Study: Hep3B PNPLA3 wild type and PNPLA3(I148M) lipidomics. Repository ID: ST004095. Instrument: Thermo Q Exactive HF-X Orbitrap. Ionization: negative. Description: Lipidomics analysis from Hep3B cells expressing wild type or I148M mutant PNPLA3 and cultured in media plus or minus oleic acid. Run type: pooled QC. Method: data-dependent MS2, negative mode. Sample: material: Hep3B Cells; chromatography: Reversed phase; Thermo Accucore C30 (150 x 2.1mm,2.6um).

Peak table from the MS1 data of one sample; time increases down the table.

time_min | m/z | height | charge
17.26 | 706.6355 | 8.4e4 | -
17.26 | 775.6267 | 3.4e4 | 1
17.26 | 736.6093 | 2.8e4 | -
17.28 | 820.6438 | 2.0e4 | 1
17.28 | 731.6211 | 2.1e4 | -
17.29 | 776.5447 | 1.4e4 | -
17.30 | 694.6342 | 2.4e4 | -
17.30 | 815.6035 | 1.9e4 | -
17.30 | 918.6185 | 1.8e4 | -
17.31 | 888.6701 | 6.3e4 | 1
17.31 | 873.6414 | 3.0e4 | -
17.31 | 262.9759 | 1.6e4 | -
17.31 | 226.9653 | 1.6e4 | -
17.32 | 914.6855 | 8.1e4 | -
17.32 | 1064.6569 | 2.3e4 | -
17.32 | 853.6431 | 2.0e4 | -
17.32 | 890.6697 | 2.6e4 | -
17.32 | 1095.8526 | 1.4e4 | -
17.33 | 995.6655 | 5.9e4 | -
17.33 | 876.6470 | 4.9e4 | 1
17.33 | 915.6886 | 4.8e4 | -
17.33 | 214.5940 | 3.2e4 | -
17.33 | 863.7035 | 1.8e4 | -
17.33 | 219.9833 | 1.8e4 | -
17.33 | 896.6752 | 4.1e4 | -
17.33 | 929.6845 | 2.9e4 | -
17.33 | 1035.7621 | 1.6e4 | -
17.34 | 1028.8659 | 4.3e4 | -
17.34 | 677.5448 | 1.7e4 | -
17.35 | 1014.8796 | 1.8e4 | -
17.35 | 239.9897 | 1.8e4 | -
17.35 | 927.6781 | 1.3e5 | 1
17.35 | 862.7001 | 1.0e5 | -
17.35 | 872.6384 | 4.0e4 | -
17.35 | 1001.8417 | 2.7e4 | 1
17.35 | 302.8284 | 1.9e4 | -
17.35 | 1079.8579 | 1.2e5 | 1
17.35 | 996.6690 | 4.0e4 | 1
17.35 | 916.6918 | 2.0e4 | -
17.36 | 1060.8934 | 2.0e4 | -
17.36 | 302.8349 | 2.0e4 | -
17.36 | 1310.1195 | 1.9e4 | 1
17.36 | 308.9976 | 1.6e4 | -
17.36 | 801.6209 | 9.9e4 | -
17.36 | 800.6729 | 8.2e4 | 1
17.36 | 1029.8678 | 2.2e4 | -
17.36 | 510.4970 | 2.0e4 | -
17.36 | 1131.6401 | 1.9e4 | -
17.37 | 673.4807 | 1.6e4 | -
17.38 | 1059.8896 | 2.4e4 | -
17.38 | 777.6337 | 2.1e4 | -
17.38 | 712.6461 | 2.5e4 | -
17.38 | 992.9055 | 2.4e4 | -
17.39 | 780.6333 | 2.7e4 | -
17.39 | 214.5899 | 3.1e4 | -
17.39 | 1063.6529 | 3.1e4 | -
17.39 | 259.0008 | 1.5e4 | -
17.39 | 1208.8249 | 1.1e5 | 1
17.39 | 991.9018 | 3.6e4 | -
17.39 | 989.6487 | 1.5e4 | -
17.40 | 1096.8561 | 1.6e4 | -
17.40 | 330.9997 | 1.5e4 | -
17.40 | 302.8320 | 1.9e4 | -
17.41 | 664.6248 | 4.7e4 | -
17.41 | 1210.8302 | 3.2e4 | -
17.41 | 897.6790 | 2.3e4 | -
17.41 | 302.8362 | 1.6e4 | -
17.41 | 300.0674 | 1.5e4 | -
17.41 | 862.6551 | 1.5e4 | -
17.42 | 732.6125 | 2.3e4 | -
17.42 | 248.9525 | 1.4e4 | -
17.42 | 846.6762 | 1.6e4 | -
17.43 | 665.6279 | 2.8e4 | -
17.43 | 697.6100 | 2.9e4 | 1
17.43 | 731.6219 | 1.5e4 | -
17.44 | 211.0971 | 1.4e4 | -
17.44 | 670.5909 | 6.6e4 | 1
17.44 | 634.6139 | 3.2e4 | -
17.45 | 248.9721 | 1.5e4 | -
17.45 | 297.1527 | 1.4e4 | -
17.46 | 826.6330 | 5.2e4 | 1
17.46 | 778.6173 | 1.7e4 | -
17.46 | 635.6168 | 1.4e4 | -
17.46 | 846.6733 | 1.5e4 | -
17.47 | 710.6297 | 2.2e4 | 1
17.47 | 1065.9934 | 2.1e4 | -
17.47 | 794.5957 | 1.4e4 | -
17.47 | 668.6197 | 1.6e4 | -
17.49 | 1378.1073 | 1.5e4 | -
17.49 | 214.5883 | 2.1e4 | 2
17.50 | 1310.1204 | 8.2e4 | 1
17.51 | 867.6679 | 1.4e4 | -
17.51 | 1379.1104 | 1.5e4 | -
17.51 | 765.6072 | 1.5e4 | -
17.51 | 302.8330 | 1.4e4 | -
17.52 | 214.5927 | 2.3e4 | -
17.54 | 662.6096 | 1.6e4 | -
17.55 | 870.7037 | 2.8e4 | 1
17.58 | 214.5896 | 2.0e4 | -
17.58 | 680.6477 | 1.4e4 | -
